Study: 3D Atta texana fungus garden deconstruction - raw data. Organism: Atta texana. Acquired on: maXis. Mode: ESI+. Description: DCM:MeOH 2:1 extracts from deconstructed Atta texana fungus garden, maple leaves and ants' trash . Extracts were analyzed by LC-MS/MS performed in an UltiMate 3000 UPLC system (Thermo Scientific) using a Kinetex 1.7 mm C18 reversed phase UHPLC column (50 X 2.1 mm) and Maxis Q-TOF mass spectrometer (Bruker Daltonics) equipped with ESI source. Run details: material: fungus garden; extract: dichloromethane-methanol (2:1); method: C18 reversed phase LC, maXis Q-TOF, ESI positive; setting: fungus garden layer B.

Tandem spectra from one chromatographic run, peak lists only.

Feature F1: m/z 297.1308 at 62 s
```
110.0263=7
120.0819=11
123.1146=5
135.0786=8
136.0758=10
141.0923=6
143.0384=5
161.0635=6
163.0737=7
164.0745=8
168.1036=5
207.0811=6
229.0438=6
238.1016=7
239.0863=5
241.1135=7
279.1268=5
297.1312=100
```

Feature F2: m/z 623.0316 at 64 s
```
287.9488=5
289.9420=7
291.9390=5
331.9541=11
351.9594=8
373.9626=4
393.9698=21
395.9651=4
413.9777=13
415.9730=13
455.9872=22
457.9845=6
475.9938=24
477.9895=39
540.0063=100
541.0098=13
558.0165=32
623.0320=98
```

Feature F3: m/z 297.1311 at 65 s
```
95.0874=6
98.1015=8
99.0415=6
107.0478=9
112.0751=7
123.0795=9
131.0879=6
136.0742=18
166.0823=8
191.1799=6
201.0931=6
205.0487=6
207.1031=6
235.0976=10
251.1351=8
257.2668=8
295.1125=9
297.1317=100
```

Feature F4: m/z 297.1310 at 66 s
```
109.0652=8
120.0843=12
121.0856=10
127.0423=10
129.1016=9
136.0748=15
163.0700=8
166.0909=11
173.1318=8
179.0625=8
191.0521=7
207.1057=8
234.1801=7
239.0993=9
257.2461=11
263.1031=9
279.1274=7
297.1308=100
```

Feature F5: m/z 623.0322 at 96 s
```
289.9433=6
290.9273=5
331.9542=11
351.9597=9
353.9563=5
373.9640=4
393.9699=24
413.9763=16
415.9728=15
455.9878=22
457.9827=7
475.9936=24
477.9890=40
478.9868=5
540.0054=100
541.0099=10
558.0164=32
623.0312=97
```

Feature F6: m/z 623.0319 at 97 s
```
269.9372=6
289.9433=6
290.9273=5
329.9577=5
331.9536=12
351.9605=9
393.9693=24
413.9756=14
415.9721=14
455.9873=17
457.9849=7
475.9938=23
477.9892=37
478.9873=5
540.0055=100
541.0099=11
558.0157=34
623.0316=91
```

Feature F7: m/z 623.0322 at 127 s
```
269.9355=5
289.9424=8
290.9276=5
331.9549=12
351.9582=8
353.9552=5
373.9646=6
393.9704=21
413.9775=16
415.9718=14
455.9868=20
457.9824=7
475.9940=23
477.9890=40
540.0057=100
541.0078=11
558.0162=34
623.0326=94
```

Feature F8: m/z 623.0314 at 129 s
```
289.9428=7
290.9281=5
331.9539=12
351.9608=9
353.9555=5
373.9650=5
393.9706=23
413.9764=16
415.9720=13
455.9875=21
457.9842=6
475.9937=27
477.9895=38
478.9869=5
540.0056=100
541.0088=14
558.0172=34
623.0321=95
```

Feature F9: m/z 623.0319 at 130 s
```
289.9435=8
290.9273=5
331.9540=11
351.9612=9
353.9561=5
393.9714=25
395.9665=4
413.9766=17
415.9725=14
455.9875=20
457.9835=6
475.9944=25
477.9899=42
540.0059=100
541.0081=13
558.0161=35
559.0226=5
623.0319=93
```

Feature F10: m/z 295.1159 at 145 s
```
104.0651=29
149.0945=39
162.0617=20
167.1078=26
171.1188=24
177.0947=21
190.1268=21
194.0549=21
205.1226=22
216.0616=24
231.0478=43
248.1677=30
258.1454=37
259.1278=24
277.1659=40
279.1190=24
287.0792=24
295.1151=100
```

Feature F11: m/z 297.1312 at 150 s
```
147.0462=11
149.0974=15
151.0359=11
151.0656=10
157.1023=12
163.0721=18
176.0230=10
177.0083=11
187.1114=10
199.1173=12
201.1305=12
227.0578=10
253.1388=15
255.0757=10
280.1238=10
281.1402=11
295.1202=18
297.1294=100
```

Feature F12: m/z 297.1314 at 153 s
```
99.0394=16
100.0320=13
107.0841=18
109.0287=14
121.1023=15
125.0580=14
133.1059=15
149.0961=13
161.0944=22
163.1077=15
175.1174=16
187.1124=13
214.1266=16
220.1014=14
263.0536=14
281.1331=20
295.1153=31
297.1312=100
```

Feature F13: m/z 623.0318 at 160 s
```
269.9381=5
289.9446=8
290.9270=5
331.9536=12
351.9604=10
353.9564=6
393.9718=25
413.9771=17
415.9722=14
455.9875=21
457.9825=6
475.9940=25
477.9894=44
478.9922=5
540.0057=100
541.0089=13
558.0175=34
623.0316=92
```

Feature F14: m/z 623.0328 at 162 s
```
287.9470=5
289.9435=8
331.9540=13
351.9611=9
353.9550=6
393.9704=20
413.9764=15
415.9732=12
455.9878=21
457.9846=7
475.9947=22
477.9910=38
478.9925=5
540.0061=100
541.0083=11
558.0171=36
559.0179=5
623.0319=98
```

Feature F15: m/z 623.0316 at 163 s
```
269.9379=5
289.9441=8
331.9547=12
351.9607=10
353.9557=5
373.9631=5
393.9696=26
413.9775=15
415.9727=14
455.9881=19
457.9840=6
475.9948=24
477.9894=43
478.9913=4
540.0069=100
541.0096=13
558.0165=34
623.0319=92
```

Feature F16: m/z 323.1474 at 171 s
```
109.0987=15
119.0883=17
121.0284=11
135.1193=18
151.1111=18
159.1177=12
161.0976=12
175.1142=11
181.0860=12
189.1659=14
207.0946=17
253.1229=12
288.1598=25
305.1317=16
306.1678=100
307.1241=12
307.1670=13
321.1248=27
```

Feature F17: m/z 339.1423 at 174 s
```
97.0652=27
108.0452=18
135.0818=20
149.0931=20
151.0794=20
171.1133=20
173.0977=22
187.0768=28
205.1223=23
217.1202=29
231.0497=18
237.1093=18
277.1387=19
279.1532=24
305.1490=35
321.1311=33
337.1567=39
339.1411=100
```

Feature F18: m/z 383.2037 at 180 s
```
107.0842=10
109.0619=6
111.0483=6
131.0885=7
135.0858=6
159.1230=6
177.0857=6
183.1231=7
219.1034=6
221.1169=11
223.0983=7
321.1640=9
323.1393=7
363.1313=6
365.1949=18
367.1712=7
381.1862=83
383.2052=100
```

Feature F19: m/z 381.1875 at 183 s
```
107.0836=5
123.0823=5
125.0605=5
135.0811=7
157.1008=6
185.0939=6
187.1429=7
208.1053=5
227.1102=7
257.1587=7
281.1367=6
337.1625=7
363.1379=6
363.1758=10
365.2001=9
379.1351=7
379.1670=14
381.1909=100
```

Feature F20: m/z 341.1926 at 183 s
```
95.0892=13
119.0833=19
145.1031=23
146.0633=13
149.0997=15
193.0855=13
193.1206=11
221.1143=12
227.1409=11
247.1344=11
279.1521=13
286.1390=12
323.1594=21
323.1860=16
325.1972=20
339.1397=25
339.1780=61
341.1923=100
```

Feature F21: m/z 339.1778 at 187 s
```
105.0724=14
107.0877=13
119.0830=12
120.0809=12
133.1023=15
150.0926=16
159.0745=13
161.0957=15
163.1096=20
197.1233=14
205.1174=14
213.1286=13
231.1360=14
303.1290=16
323.1492=12
323.1810=12
337.1674=15
339.1773=100
```

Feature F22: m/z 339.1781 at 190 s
```
119.0848=19
121.1020=14
133.1021=29
147.1203=19
163.0791=16
165.0918=22
167.1064=17
175.1137=34
193.0848=17
217.1246=21
275.1389=19
291.1660=15
302.1823=15
303.1327=19
323.1813=21
337.1253=15
337.1609=62
339.1772=100
```

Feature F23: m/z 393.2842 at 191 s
```
107.0838=52
109.1010=100
121.1014=63
133.1056=53
135.1158=49
147.1181=79
159.1122=44
163.1128=43
165.0903=46
175.1471=49
177.1624=88
183.1163=43
185.1336=53
189.1264=42
189.1604=57
193.1221=55
203.1820=71
304.2365=49
```

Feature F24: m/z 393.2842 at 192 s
```
95.0499=49
111.0810=51
121.1017=92
133.0996=88
135.1173=58
147.1152=95
149.0253=100
157.1003=44
161.1341=48
171.1179=47
183.1176=65
189.0867=42
243.2145=60
302.1421=48
303.2341=45
351.1740=83
375.1380=41
377.1560=58
```

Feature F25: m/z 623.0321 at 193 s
```
287.9488=5
289.9435=8
325.1977=5
331.9539=12
351.9601=10
353.9552=5
373.9650=5
393.9700=22
413.9770=15
415.9734=15
455.9868=20
457.9831=7
475.9944=24
477.9895=39
540.0062=100
541.0084=12
558.0169=33
623.0323=96
```

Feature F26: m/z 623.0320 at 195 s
```
289.9432=7
331.9550=12
333.9494=5
351.9594=8
353.9563=5
393.9705=24
395.9679=5
413.9755=12
415.9716=12
455.9881=21
457.9827=7
475.9943=22
477.9902=43
478.9848=5
540.0058=100
541.0069=11
558.0168=35
623.0316=91
```

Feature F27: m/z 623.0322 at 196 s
```
269.9377=5
287.9463=5
289.9429=7
331.9532=13
351.9602=10
353.9571=5
393.9691=23
395.9662=5
413.9764=13
415.9708=13
455.9876=20
457.9826=7
475.9931=24
477.9887=38
540.0046=100
541.0084=12
558.0165=37
623.0311=98
```

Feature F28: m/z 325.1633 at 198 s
```
111.0480=16
119.0850=14
135.1189=14
147.0768=19
149.0980=22
157.1000=25
159.0805=14
159.1189=19
173.0988=16
173.1311=13
183.1134=30
199.1103=16
203.1069=15
215.1112=13
307.1541=28
323.1509=28
323.1849=31
325.1594=100
```

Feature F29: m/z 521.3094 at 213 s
```
119.0870=69
121.0994=78
125.0621=100
153.0903=93
161.0952=97
163.1095=81
175.1112=63
185.0939=65
215.1449=67
237.1135=63
243.1396=78
257.1543=83
271.1703=66
279.1743=80
403.2394=73
519.2218=90
519.2640=65
519.3052=80
```

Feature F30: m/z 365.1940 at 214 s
```
95.0864=21
123.1168=21
135.0797=17
137.0434=22
137.0977=16
151.0729=30
177.1614=18
189.0910=19
193.0907=22
203.1126=24
205.1256=17
251.1429=16
303.1498=24
305.1739=23
319.1475=20
346.1614=21
363.1786=33
365.1930=100
```

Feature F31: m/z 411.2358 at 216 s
```
135.1151=10
159.1225=9
165.0891=14
169.1022=10
175.1142=12
177.0926=9
205.1194=12
229.1208=10
235.1039=9
263.1307=10
281.1507=9
285.1120=8
301.1839=9
349.2339=11
391.2014=11
394.2662=10
409.2197=48
411.2330=100
```

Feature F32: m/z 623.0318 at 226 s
```
289.9430=6
331.9538=12
333.9481=5
351.9594=10
353.9572=5
393.9704=26
413.9770=15
415.9725=13
455.9881=20
457.9802=6
475.9928=24
477.9891=39
478.9891=5
540.0052=100
541.0104=12
558.0151=31
559.0206=5
623.0316=97
```

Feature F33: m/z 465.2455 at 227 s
```
109.0998=13
131.0843=13
147.0780=12
161.0984=11
163.1086=14
177.1285=12
183.0968=15
187.1087=11
189.0914=11
197.1325=14
199.1495=13
209.1165=13
215.1444=13
403.2035=14
447.2346=13
463.1995=12
463.2361=25
465.2410=100
```

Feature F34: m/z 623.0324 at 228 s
```
289.9431=6
291.9380=5
331.9540=13
333.9507=5
351.9586=7
353.9555=5
393.9707=23
395.9670=5
413.9779=16
415.9707=14
455.9872=20
475.9937=24
477.9885=36
478.9905=6
540.0059=100
541.0097=12
558.0164=34
623.0309=96
```

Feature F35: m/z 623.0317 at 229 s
```
269.9388=5
289.9438=7
290.9274=5
291.9399=4
331.9544=12
351.9613=8
393.9701=20
413.9772=15
415.9734=13
455.9875=20
457.9849=5
475.9935=21
477.9891=35
540.0061=100
541.0094=12
558.0155=33
559.0214=4
623.0321=87
```

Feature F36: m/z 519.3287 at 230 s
```
107.0841=31
121.1047=20
133.1014=25
153.0902=18
159.1158=22
167.1085=20
173.1311=26
187.1479=19
189.1279=27
191.1052=17
203.1460=22
209.1289=16
213.1268=17
221.1531=31
319.2006=18
333.2094=18
517.3041=31
519.3269=100
```

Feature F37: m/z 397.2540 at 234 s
```
135.0432=10
135.0792=25
153.0940=10
185.1311=17
191.1085=13
197.1312=10
203.1436=12
213.0865=10
221.1190=11
235.1486=21
245.0617=10
259.1304=9
335.2604=27
337.2718=18
339.2115=10
395.2081=32
395.2405=70
397.2539=100
```

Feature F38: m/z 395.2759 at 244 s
```
95.0874=6
143.0876=6
145.1037=8
157.1035=8
159.1134=5
174.1354=6
175.1125=6
191.1084=6
199.1528=7
201.1259=7
203.1089=5
297.1887=6
335.2590=7
377.2318=5
377.2718=7
379.2524=8
393.2246=12
395.2738=100
```

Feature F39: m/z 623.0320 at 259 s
```
269.9377=6
289.9434=6
331.9547=12
351.9574=9
353.9561=5
373.9638=5
393.9709=26
395.9635=5
413.9768=17
415.9733=14
455.9870=19
457.9824=7
475.9936=24
477.9890=40
540.0063=100
541.0087=11
558.0159=34
623.0307=89
```

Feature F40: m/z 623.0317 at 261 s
```
289.9435=7
331.9541=12
351.9597=9
353.9557=5
393.9701=25
395.9677=5
413.9769=13
415.9720=14
455.9875=20
457.9846=7
475.9936=22
477.9884=40
478.9901=5
540.0054=100
541.0079=11
558.0163=35
559.0176=5
623.0312=96
```

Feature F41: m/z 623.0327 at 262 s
```
269.9365=5
287.9481=5
289.9437=9
331.9533=14
351.9612=9
353.9571=6
393.9703=22
395.9665=5
413.9759=16
415.9737=15
455.9875=22
457.9848=7
475.9940=23
477.9898=43
540.0056=100
541.0068=12
558.0161=31
623.0311=94
```

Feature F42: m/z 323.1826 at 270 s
```
105.0724=6
109.0989=7
112.0406=8
133.0965=6
164.1438=6
174.1382=7
179.0254=6
193.0886=8
194.0290=7
207.1764=6
227.1310=6
256.0964=7
273.1226=6
281.0511=8
286.2569=8
311.0875=7
321.2014=7
323.1825=100
```

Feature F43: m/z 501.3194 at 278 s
```
109.0995=14
133.1015=20
145.1023=18
147.1196=14
159.1193=27
161.1335=15
173.0965=16
175.1479=21
177.0908=14
191.1076=15
203.1421=16
215.1417=15
481.2961=18
485.3228=15
499.2647=19
499.3034=24
499.3386=20
501.3173=100
```

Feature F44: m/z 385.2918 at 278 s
```
107.0882=3
121.0984=3
131.0862=2
145.1054=4
149.0940=2
153.0869=3
187.1426=3
199.1443=2
207.1207=3
225.0917=2
257.2266=4
267.1738=2
295.2237=3
323.2739=3
365.3200=2
369.2886=2
383.2769=15
385.2921=100
```

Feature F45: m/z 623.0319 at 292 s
```
269.9392=5
287.9481=5
289.9438=6
331.9548=13
351.9609=9
353.9576=5
393.9709=24
413.9770=17
415.9739=16
455.9889=21
457.9844=7
475.9949=24
477.9906=41
478.9890=5
540.0066=100
541.0117=12
558.0166=35
623.0325=97
```

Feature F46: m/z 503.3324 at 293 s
```
109.1016=19
121.1047=30
133.0990=25
135.1168=18
137.1321=25
145.1010=18
147.1179=22
159.1169=28
173.1313=19
189.0908=25
189.1290=19
189.1661=18
203.1087=41
203.1458=22
243.2078=18
439.2840=17
501.3128=23
503.3378=100
```

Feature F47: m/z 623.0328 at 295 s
```
287.9490=5
289.9432=8
331.9546=12
351.9610=7
353.9568=5
393.9717=23
413.9774=12
415.9745=13
455.9878=18
457.9863=6
475.9942=22
477.9908=38
478.9898=5
540.0079=96
541.0097=11
558.0200=34
559.0195=5
623.0344=100
```

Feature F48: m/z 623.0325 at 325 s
```
269.9376=6
289.9429=8
331.9547=13
333.9505=6
351.9614=11
353.9570=7
373.9687=6
393.9728=27
413.9792=14
415.9738=14
455.9897=22
457.9856=9
475.9946=26
477.9914=40
540.0079=100
541.0126=13
558.0183=38
623.0342=89
```

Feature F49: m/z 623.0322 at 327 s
```
287.9480=6
289.9444=7
329.9596=5
331.9538=14
333.9505=5
351.9604=8
353.9568=5
393.9706=26
413.9775=13
415.9717=15
455.9864=19
457.9844=7
475.9926=22
477.9893=40
540.0057=97
541.0089=13
558.0171=36
623.0311=100
```

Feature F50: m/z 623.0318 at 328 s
```
269.9374=6
287.9497=5
289.9448=8
291.9398=5
331.9553=12
351.9604=9
373.9647=5
393.9705=22
413.9774=17
415.9730=14
455.9865=18
457.9826=6
475.9940=22
477.9892=36
540.0050=100
541.0067=12
558.0162=33
623.0312=85
```

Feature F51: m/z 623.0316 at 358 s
```
287.9478=6
289.9434=7
331.9536=13
351.9590=9
373.9651=6
393.9707=28
395.9668=7
413.9783=13
415.9730=14
455.9893=19
457.9825=7
475.9939=20
477.9901=34
540.0052=100
541.0075=14
558.0169=33
559.0203=5
623.0322=100
```

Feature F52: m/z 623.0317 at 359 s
```
269.9372=6
289.9442=7
290.9262=6
331.9531=13
351.9596=8
353.9558=5
373.9626=6
393.9713=26
413.9767=15
415.9725=17
455.9876=22
457.9818=8
475.9938=27
477.9889=39
540.0057=100
541.0090=12
558.0170=33
623.0312=93
```

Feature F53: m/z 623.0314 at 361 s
```
287.9476=5
289.9428=8
329.9576=4
331.9529=13
351.9599=10
353.9530=6
393.9707=24
413.9770=13
415.9712=16
455.9867=19
457.9838=7
475.9927=23
477.9888=39
540.0056=100
541.0088=13
558.0153=33
559.0176=4
623.0312=85
```

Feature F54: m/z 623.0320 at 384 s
```
287.9459=6
289.9438=8
291.9377=6
331.9538=11
351.9618=10
373.9647=6
393.9714=25
413.9766=16
415.9713=13
455.9870=16
457.9869=5
475.9931=28
477.9891=48
540.0061=99
541.0077=11
558.0178=35
607.2566=9
623.0319=100
```

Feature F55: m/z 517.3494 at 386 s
```
125.1002=9
135.0839=7
159.0869=7
161.1430=8
163.1080=11
175.1554=7
194.1216=7
215.1444=8
216.1530=7
273.2614=9
283.0282=10
308.2929=7
355.0232=7
363.1870=7
459.2412=7
514.3358=7
515.3356=7
517.3507=100
```

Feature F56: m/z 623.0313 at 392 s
```
245.9366=6
269.9370=5
289.9407=8
331.9538=16
351.9581=10
353.9544=6
393.9709=27
413.9777=15
415.9709=14
455.9852=21
457.9842=8
475.9928=25
477.9887=40
540.0052=100
541.0070=12
558.0157=40
559.0167=5
623.0313=94
```

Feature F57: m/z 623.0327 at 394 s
```
287.9475=5
289.9449=8
291.9384=5
329.9590=5
331.9539=13
351.9584=9
393.9718=30
413.9744=17
415.9721=15
455.9878=21
457.9839=6
475.9947=26
477.9898=44
478.9864=5
540.0060=100
541.0088=14
558.0176=36
623.0320=92
```

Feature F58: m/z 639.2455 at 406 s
```
465.1910=21
479.2009=15
506.1910=16
508.2391=15
517.2240=58
519.2113=17
523.2404=19
535.2330=60
536.2356=15
552.2346=87
553.2398=30
579.2219=45
580.2233=14
595.2520=15
621.2354=27
622.2422=18
623.2459=18
639.2490=100
```

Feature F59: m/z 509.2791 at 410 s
```
95.0881=6
105.0710=11
111.0797=5
123.1178=6
135.0744=8
149.0948=6
151.0746=11
173.1286=6
187.1094=6
201.1245=5
239.1386=6
241.1877=6
255.1819=7
259.2438=6
343.3500=8
453.2076=13
489.3213=7
509.2820=100
```

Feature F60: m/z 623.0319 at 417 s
```
289.9433=7
331.9544=15
351.9602=9
393.9704=25
413.9786=18
415.9729=13
455.9882=21
457.9828=7
475.9956=24
477.9896=40
540.0056=100
541.0090=14
547.2338=9
558.0178=35
575.2273=6
589.2408=7
607.2531=23
623.0320=94
```

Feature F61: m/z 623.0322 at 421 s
```
289.9442=9
331.9535=12
351.9594=10
393.9702=23
413.9781=18
415.9720=17
455.9884=20
457.9850=8
475.9957=26
477.9892=37
530.2556=7
540.0059=100
541.0091=11
546.2429=7
547.2522=9
558.0179=37
606.2709=18
623.0316=91
```

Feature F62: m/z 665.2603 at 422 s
```
165.1007=8
211.0950=9
211.1541=7
215.1815=8
293.1352=7
475.3087=8
579.2491=7
589.2402=12
605.2252=13
607.2606=22
622.0296=100
623.0281=25
637.2661=11
649.2576=10
651.2927=10
663.4272=18
663.4733=24
665.2594=64
```

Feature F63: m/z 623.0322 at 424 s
```
289.9425=8
290.9265=6
331.9546=14
333.9496=6
351.9583=12
353.9583=5
393.9702=31
413.9764=18
415.9718=13
455.9878=21
457.9841=9
475.9925=26
477.9892=40
478.9829=7
540.0066=100
541.0084=12
558.0174=34
623.0308=87
```

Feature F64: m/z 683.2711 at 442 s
```
451.2174=9
465.2314=7
466.2352=16
495.2865=12
503.2390=14
551.2537=8
565.2583=8
579.2634=24
580.2753=12
595.2488=7
596.2646=38
597.2649=16
623.2479=28
624.2625=16
625.2626=12
639.2680=7
665.2552=10
683.2708=100
```

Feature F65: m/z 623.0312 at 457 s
```
289.9438=6
331.9550=13
333.9509=5
351.9602=11
353.9539=6
373.9644=6
393.9714=24
413.9752=14
415.9712=14
455.9866=24
457.9824=8
475.9936=25
477.9888=45
478.9919=6
540.0062=99
541.0109=13
558.0148=34
623.0320=100
```

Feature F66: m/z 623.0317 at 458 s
```
287.9479=6
289.9411=8
331.9538=14
351.9599=9
353.9517=6
393.9696=24
413.9759=14
415.9727=15
455.9870=19
457.9824=8
475.9945=24
477.9908=41
478.9898=5
540.0052=100
541.0084=10
558.0153=30
621.2664=8
623.0317=87
```

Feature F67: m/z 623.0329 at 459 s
```
245.9407=5
289.9434=6
291.9382=5
331.9558=15
351.9625=10
373.9642=6
393.9696=27
395.9677=6
413.9773=14
415.9732=17
455.9868=22
457.9852=6
475.9941=23
477.9896=37
540.0061=100
541.0074=14
558.0167=37
623.0339=89
```

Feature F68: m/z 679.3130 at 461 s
```
123.0814=5
167.1436=4
207.0965=4
217.1087=4
225.1671=4
301.1218=4
323.1077=4
356.2477=4
593.2571=4
619.3016=15
620.2975=12
621.2921=4
647.2762=5
663.3708=6
676.4062=6
677.4487=7
677.5393=4
679.3121=100
```

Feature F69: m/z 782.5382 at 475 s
```
184.0738=100
185.0414=7
185.0761=5
201.0376=21
202.0450=6
203.0525=24
295.1133=6
312.1175=9
313.1252=9
320.2567=8
390.2973=12
391.3028=4
404.3126=9
582.3613=8
583.3703=6
612.3759=6
764.5251=5
782.5353=19
```

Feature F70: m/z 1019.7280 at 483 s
```
205.1594=2
205.1930=2
219.2124=2
405.3515=3
423.3646=23
424.3656=5
483.3851=4
484.3897=2
517.3860=2
519.3460=17
520.3419=6
521.3576=100
522.3655=34
523.3758=72
524.3812=18
525.3680=2
```

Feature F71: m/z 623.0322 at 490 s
```
269.9362=7
287.9464=6
289.9423=8
331.9543=10
351.9590=10
393.9716=22
395.9650=6
413.9733=14
415.9716=13
455.9866=21
457.9837=6
475.9957=22
477.9901=39
540.0060=100
541.0070=11
558.0163=38
559.0162=6
623.0315=96
```

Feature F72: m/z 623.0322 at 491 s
```
289.9445=6
290.9279=5
331.9541=14
351.9603=9
353.9555=5
393.9705=22
395.9638=5
413.9766=11
415.9726=12
455.9854=18
457.9841=7
475.9933=23
477.9875=37
478.9872=5
540.0061=96
541.0068=14
558.0164=32
623.0319=100
```

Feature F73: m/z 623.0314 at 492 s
```
287.9479=5
289.9444=8
291.9407=7
331.9557=16
351.9606=11
393.9690=23
395.9682=5
413.9788=14
415.9729=13
455.9870=19
457.9804=6
475.9944=21
477.9900=45
478.9901=5
540.0062=100
541.0060=11
558.0176=35
623.0325=86
```

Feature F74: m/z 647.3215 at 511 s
```
459.2180=9
460.2206=5
461.2363=2
505.2195=3
519.2408=2
532.2444=5
533.2532=24
534.2579=6
575.2561=2
587.2993=15
588.3078=7
592.2673=29
593.2723=24
594.2777=8
595.2778=2
615.2903=2
645.4861=6
647.3225=100
```
